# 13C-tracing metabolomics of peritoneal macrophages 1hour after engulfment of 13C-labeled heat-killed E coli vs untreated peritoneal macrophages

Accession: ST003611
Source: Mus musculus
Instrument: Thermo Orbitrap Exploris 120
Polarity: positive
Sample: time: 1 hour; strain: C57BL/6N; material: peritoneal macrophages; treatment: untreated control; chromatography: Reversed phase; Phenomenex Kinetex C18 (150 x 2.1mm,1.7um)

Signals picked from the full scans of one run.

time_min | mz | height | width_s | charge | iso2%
1.84 | 273.167 | 4.2e5 | 2 | 1 | -
1.84 | 305.899 | 3.6e5 | 10 | - | -
1.84 | 251.185 | 3.2e5 | 2 | - | -
1.84 | 217.180 | 2.4e5 | 4 | - | -
1.84 | 122.547 | 2.4e5 | 2 | - | -
1.84 | 285.893 | 1.7e5 | 8 | - | -
1.84 | 157.989 | 1.4e5 | 13 | - | -
1.84 | 183.138 | 1.2e5 | 9 | - | -
1.84 | 182.991 | 1.0e5 | 3 | - | -
1.84 | 214.123 | 1.0e5 | 1 | - | -
1.84 | 197.001 | 9.1e4 | 6 | - | -
1.84 | 123.081 | 7.4e4 | 4 | - | -
1.84 | 259.190 | 6.9e4 | 2 | - | -
1.84 | 287.889 | 1.2e6 | 13 | - | -
1.84 | 183.988 | 7.2e5 | 14 | - | -
1.84 | 137.133 | 3.6e5 | 2 | - | -
1.84 | 167.999 | 2.0e5 | 13 | - | -
1.84 | 223.181 | 1.5e5 | 4 | - | -
1.84 | 332.243 | 1.5e5 | 1 | - | -
1.84 | 201.185 | 1.0e5 | 1 | - | -
1.84 | 288.217 | 9.6e4 | 2 | - | -
1.84 | 281.172 | 9.4e4 | 4 | - | -
1.84 | 213.112 | 8.7e4 | 8 | - | -
1.84 | 123.041 | 7.4e4 | 2 | - | -
1.84 | 90.007 | 4.7e5 | 13 | - | -
1.84 | 158.986 | 1.8e5 | 14 | - | -
1.84 | 115.075 | 1.7e5 | 3 | - | -
1.84 | 102.536 | 1.7e5 | 11 | - | -
1.84 | 119.029 | 1.6e5 | 4 | - | -
1.84 | 286.892 | 1.4e5 | 10 | - | -
1.84 | 254.047 | 1.4e5 | 3 | - | -
1.84 | 323.147 | 9.0e4 | 3 | - | -
1.84 | 95.044 | 8.3e4 | 4 | - | -
1.84 | 265.141 | 7.0e4 | 3 | - | -
1.84 | 181.994 | 6.4e4 | 3 | - | -
1.85 | 111.969 | 5.5e5 | 16 | - | -
1.85 | 284.058 | 4.0e5 | 2 | - | -
1.85 | 211.133 | 1.4e5 | 13 | - | -
1.85 | 303.058 | 1.3e5 | 14 | - | -
1.85 | 131.035 | 8.6e4 | 2 | - | -
1.85 | 320.884 | 7.4e4 | 6 | - | -
1.85 | 184.485 | 7.0e4 | 3 | - | -
1.85 | 496.340 | 7.6e5 | 3 | 1 | -
1.85 | 115.964 | 3.5e5 | 4 | - | -
1.85 | 269.136 | 1.4e5 | 2 | - | -
1.85 | 239.111 | 1.1e5 | 2 | - | -
1.85 | 140.996 | 1.0e5 | 15 | - | -
1.85 | 198.149 | 9.4e4 | 1 | - | -
1.85 | 77.001 | 9.3e4 | 3 | - | -
1.85 | 229.142 | 8.7e4 | 5 | - | -
1.85 | 271.115 | 8.7e4 | 4 | - | -
1.85 | 311.133 | 7.8e4 | 2 | - | -
1.85 | 288.892 | 7.4e4 | 3 | - | -
1.85 | 277.860 | 7.4e4 | 6 | - | -
1.85 | 362.217 | 6.9e4 | 3 | - | -
1.85 | 165.091 | 6.8e4 | 3 | - | -
1.85 | 267.120 | 6.7e4 | 5 | - | -
1.85 | 370.355 | 6.2e4 | 3 | - | -
1.86 | 118.528 | 1.4e6 | 19 | - | -
1.86 | 180.990 | 7.4e5 | 15 | - | -
1.86 | 200.996 | 4.6e5 | 16 | - | -
1.86 | 339.141 | 3.6e5 | 2 | - | -
1.86 | 153.993 | 3.4e5 | 13 | - | -
1.86 | 195.993 | 2.9e5 | 17 | - | -
1.86 | 441.246 | 2.8e5 | 2 | 1 | -
1.86 | 112.520 | 2.6e5 | 4 | - | -
1.86 | 318.887 | 2.3e5 | 8 | - | -
1.86 | 138.995 | 2.3e5 | 11 | - | -
1.86 | 196.017 | 1.9e5 | 15 | - | -
1.86 | 359.819 | 1.5e5 | 8 | - | -
1.86 | 200.000 | 1.4e5 | 13 | - | -
1.86 | 334.186 | 1.3e5 | 2 | - | -
1.86 | 401.253 | 1.2e5 | 3 | - | -
1.86 | 267.158 | 7.9e4 | 2 | - | -
1.86 | 216.159 | 7.7e4 | 1 | - | -
1.86 | 423.295 | 6.7e4 | 2 | - | -
1.86 | 125.096 | 6.5e4 | 3 | - | -
1.86 | 110.521 | 1.3e6 | 14 | - | -
1.86 | 328.915 | 8.2e5 | 9 | - | -
1.86 | 152.995 | 6.3e5 | 14 | - | -
1.86 | 94.045 | 5.4e5 | 14 | - | -
1.86 | 296.146 | 3.2e5 | 3 | 2 | -
1.86 | 172.006 | 1.9e5 | 11 | - | -
1.86 | 291.196 | 1.3e5 | 2 | - | -
1.86 | 326.920 | 1.2e5 | 8 | - | -
1.86 | 156.566 | 8.3e4 | 2 | - | -
1.87 | 110.519 | 8.9e5 | 14 | - | -
1.87 | 239.161 | 2.2e5 | 2 | - | -
1.87 | 130.522 | 1.9e5 | 15 | - | -
1.87 | 224.012 | 1.8e5 | 11 | - | -
1.87 | 187.133 | 1.7e5 | 2 | - | -
1.87 | 309.206 | 1.3e5 | 5 | - | -
1.87 | 399.146 | 1.2e5 | 2 | - | -
1.87 | 355.876 | 1.1e5 | 10 | - | -
1.87 | 127.075 | 7.9e4 | 7 | - | -
1.87 | 309.167 | 6.8e4 | 2 | - | -
1.87 | 157.122 | 6.6e4 | 5 | - | -
1.87 | 188.201 | 6.3e5 | 2 | 1 | -
1.87 | 199.169 | 6.1e5 | 2 | 1 | -
1.87 | 345.227 | 3.6e5 | 3 | 1 | -
1.87 | 274.165 | 1.3e5 | 2 | - | -
1.87 | 327.919 | 1.1e5 | 8 | - | -
1.87 | 251.125 | 1.1e5 | 4 | - | -
1.87 | 94.546 | 8.4e4 | 5 | - | -
1.87 | 302.196 | 6.6e4 | 2 | - | -
1.87 | 184.001 | 6.1e4 | 3 | - | -
1.87 | 332.207 | 6.1e4 | 2 | - | -
1.88 | 77.999 | 1.2e6 | 6 | - | -
1.88 | 246.243 | 9.9e5 | 2 | 1 | -
1.88 | 425.215 | 5.7e5 | 16 | - | -
1.88 | 90.507 | 5.1e5 | 4 | - | -
1.88 | 109.524 | 3.3e5 | 11 | - | -
1.88 | 155.991 | 2.5e5 | 13 | - | -
1.88 | 213.983 | 1.1e5 | 7 | - | -
1.88 | 99.516 | 7.7e4 | 2 | - | -
1.88 | 307.188 | 6.3e4 | 2 | - | -
1.88 | 309.227 | 2.2e5 | 2 | - | -
1.88 | 90.005 | 2.2e5 | 12 | - | -
1.88 | 331.209 | 1.9e5 | 2 | - | -
1.88 | 361.222 | 1.2e5 | 15 | - | -
1.88 | 167.107 | 1.2e5 | 8 | - | -
1.88 | 145.122 | 1.1e5 | 4 | - | -
1.88 | 155.987 | 9.0e4 | 12 | - | -
1.88 | 360.238 | 8.3e4 | 3 | - | -
1.88 | 314.850 | 6.8e4 | 2 | - | -
1.88 | 243.159 | 6.2e4 | 2 | - | -
1.88 | 185.115 | 6.4e5 | 2 | 1 | -
1.88 | 127.112 | 2.9e5 | 2 | - | -
1.88 | 416.374 | 1.5e5 | 7 | - | -
1.88 | 349.199 | 1.3e5 | 8 | - | -
1.88 | 279.157 | 8.6e4 | 4 | - | -
1.88 | 221.190 | 8.3e4 | 2 | - | -
1.88 | 283.190 | 7.6e4 | 9 | - | -
1.88 | 107.071 | 6.9e4 | 1 | - | -
1.89 | 68.993 | 7.8e5 | 2 | - | -
1.89 | 163.133 | 5.2e5 | 2 | - | -
1.89 | 91.505 | 2.3e5 | 11 | - | -
1.89 | 222.606 | 1.7e5 | 2 | - | -
1.89 | 230.175 | 1.1e5 | 1 | - | -
1.89 | 150.056 | 1.1e5 | 1 | - | -
1.89 | 202.016 | 9.9e4 | 2 | - | -
1.89 | 263.058 | 9.0e4 | 2 | - | -
1.89 | 298.074 | 6.7e4 | 1 | - | -
1.89 | 88.509 | 1.2e6 | 5 | - | -
1.89 | 329.159 | 2.5e5 | 23 | - | -
1.89 | 426.218 | 1.3e5 | 17 | - | -
1.89 | 91.006 | 1.2e5 | 13 | - | -
1.89 | 302.256 | 7.5e4 | 7 | - | -
1.89 | 443.256 | 7.2e4 | 4 | - | -
1.89 | 140.068 | 6.8e4 | 4 | - | -
1.90 | 89.008 | 9.2e5 | 15 | - | -
1.90 | 139.988 | 3.4e5 | 14 | - | -
1.90 | 269.211 | 2.5e5 | 16 | - | -
1.90 | 185.983 | 1.5e5 | 17 | - | -
1.90 | 207.159 | 1.4e5 | 2 | - | -
1.90 | 365.194 | 1.3e5 | 13 | - | -
1.90 | 114.017 | 1.3e5 | 7 | - | -
1.90 | 212.165 | 1.2e5 | 1 | - | -
1.90 | 269.138 | 9.8e4 | 9 | - | -
1.90 | 331.248 | 8.9e4 | 2 | - | -
1.90 | 267.195 | 8.9e4 | 9 | - | -
1.90 | 378.249 | 8.8e4 | 6 | - | -
1.90 | 183.982 | 8.6e4 | 9 | - | -
1.90 | 237.148 | 7.0e4 | 3 | - | -
1.90 | 111.522 | 6.8e5 | 12 | - | -
1.90 | 186.981 | 3.4e5 | 14 | - | -
1.90 | 367.209 | 3.3e5 | 2 | 1 | -
1.90 | 349.258 | 2.0e5 | 2 | - | -
1.90 | 139.041 | 9.9e4 | 10 | - | -
1.90 | 179.107 | 9.6e4 | 4 | - | -
1.90 | 360.275 | 9.5e4 | 1 | - | -
1.90 | 386.732 | 9.5e4 | 6 | - | -
1.90 | 493.729 | 9.5e4 | 3 | - | -
1.90 | 466.705 | 8.6e4 | 6 | - | -
1.90 | 243.196 | 8.1e4 | 9 | - | -
1.90 | 108.518 | 7.7e4 | 3 | - | -
1.90 | 555.293 | 7.4e4 | 2 | - | -
1.90 | 353.157 | 6.3e4 | 5 | - | -
1.90 | 334.628 | 6.1e4 | 2 | - | -
1.91 | 268.063 | 4.4e5 | 2 | - | -
1.91 | 327.217 | 4.2e5 | 2 | - | -
1.91 | 112.520 | 2.5e5 | 3 | - | -
1.91 | 278.610 | 1.4e5 | 3 | - | -
1.91 | 442.312 | 9.7e4 | 11 | - | -
1.91 | 479.713 | 7.6e4 | 3 | - | -
1.91 | 77.500 | 6.4e4 | 2 | - | -
1.91 | 97.969 | 6.4e4 | 4 | - | -
1.91 | 184.986 | 7.9e5 | 10 | - | -
1.91 | 68.994 | 7.0e5 | 4 | - | -
1.91 | 183.078 | 4.8e5 | 2 | - | -
1.91 | 112.967 | 3.9e5 | 14 | - | -
1.91 | 413.266 | 2.0e5 | 6 | - | -
1.91 | 213.185 | 1.8e5 | 4 | - | -
1.91 | 480.721 | 1.4e5 | 8 | - | -
1.91 | 325.200 | 8.1e4 | 5 | - | -
1.91 | 316.248 | 8.0e4 | 1 | - | -
1.91 | 379.752 | 6.1e4 | 2 | - | -
1.92 | 310.162 | 4.6e5 | 4 | 2 | -
1.92 | 413.780 | 2.3e5 | 8 | - | -
1.92 | 411.304 | 1.3e5 | 5 | - | -
